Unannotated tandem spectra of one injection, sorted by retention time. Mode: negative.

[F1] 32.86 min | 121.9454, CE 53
++++ [50-100%]: 61.9883 | + [0-5%]: 91.9900	66.0347	54.9952

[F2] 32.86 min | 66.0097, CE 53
++++ [50-100%]: 66.0098

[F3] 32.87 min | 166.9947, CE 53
++++ [50-100%]: 68.9959 | +++ [20-50%]: 91.9935	91.9884 | ++ [5-20%]: 154.1431	60.9145

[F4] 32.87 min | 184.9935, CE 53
++++ [50-100%]: 68.9958 | ++ [5-20%]: 90.0871	162.9427	151.9415	148.0830

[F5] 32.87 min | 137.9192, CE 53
++++ [50-100%]: 61.9884 | ++ [5-20%]: 108.9776	109.8877	87.9614	98.0212

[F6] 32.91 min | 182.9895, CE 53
++++ [50-100%]: 68.9958 | +++ [20-50%]: 112.9871

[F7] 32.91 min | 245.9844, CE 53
++++ [50-100%]: 61.9883 | + [0-5%]: 91.9929	68.9960	164.8993

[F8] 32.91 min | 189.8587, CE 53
++++ [50-100%]: 61.9884 | +++ [20-50%]: 91.9896 | ++ [5-20%]: 175.0390	79.2268	76.4986	80.1403	58.4618	172.7226	85.8248	54.6215	58.2913	61.3567

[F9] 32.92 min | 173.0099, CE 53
++++ [50-100%]: 91.9906	118.0974	71.0876	81.0660	74.1025	78.0903 | +++ [20-50%]: 66.0429

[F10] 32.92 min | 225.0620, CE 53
++++ [50-100%]: 91.9887	91.9939	161.8335 | +++ [20-50%]: 72.0815	59.9341

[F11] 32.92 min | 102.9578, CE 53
++++ [50-100%]: 61.9884	91.9899 | +++ [20-50%]: 80.8465	93.4345	89.1289	57.3751	61.1847	51.9773

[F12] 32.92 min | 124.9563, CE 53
++++ [50-100%]: 61.9884 | ++ [5-20%]: 96.9614	91.9891 | + [0-5%]: 100.0788	108.0939	117.0589	75.0053	92.0567

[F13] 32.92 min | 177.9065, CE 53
++++ [50-100%]: 61.9883 | +++ [20-50%]: 91.9929 | ++ [5-20%]: 72.9354	56.9019

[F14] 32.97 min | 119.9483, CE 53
++++ [50-100%]: 61.9883 | + [0-5%]: 96.5207	65.3454	54.2473

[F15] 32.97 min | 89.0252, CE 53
++++ [50-100%]: 89.0253 | ++ [5-20%]: 74.0071	69.0796	69.9898

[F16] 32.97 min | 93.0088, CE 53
++++ [50-100%]: 93.0103	65.0146 | +++ [20-50%]: 65.9986

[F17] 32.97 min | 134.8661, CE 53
++++ [50-100%]: 134.8667 | +++ [20-50%]: 92.0260 | ++ [5-20%]: 99.9271	65.0145	91.9911

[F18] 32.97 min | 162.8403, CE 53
++++ [50-100%]: 61.9884 | ++ [5-20%]: 162.8410	91.9919 | + [0-5%]: 64.8887

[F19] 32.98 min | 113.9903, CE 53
++++ [50-100%]: 69.9992	68.9957	91.9928	63.0353

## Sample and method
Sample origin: Mus musculus
Mass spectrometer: Thermo Q Exactive Orbitrap
This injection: treatment: intracerebroventricular leptin; material: duodenum intestinal content; time: 4 h after injection; dose: 3 µg per mouse; treatment group: Leptin; chromatography: HILIC; Merck SeQuant ZIC-HILIC (150 x 2.1 mm, 5 µm)
Data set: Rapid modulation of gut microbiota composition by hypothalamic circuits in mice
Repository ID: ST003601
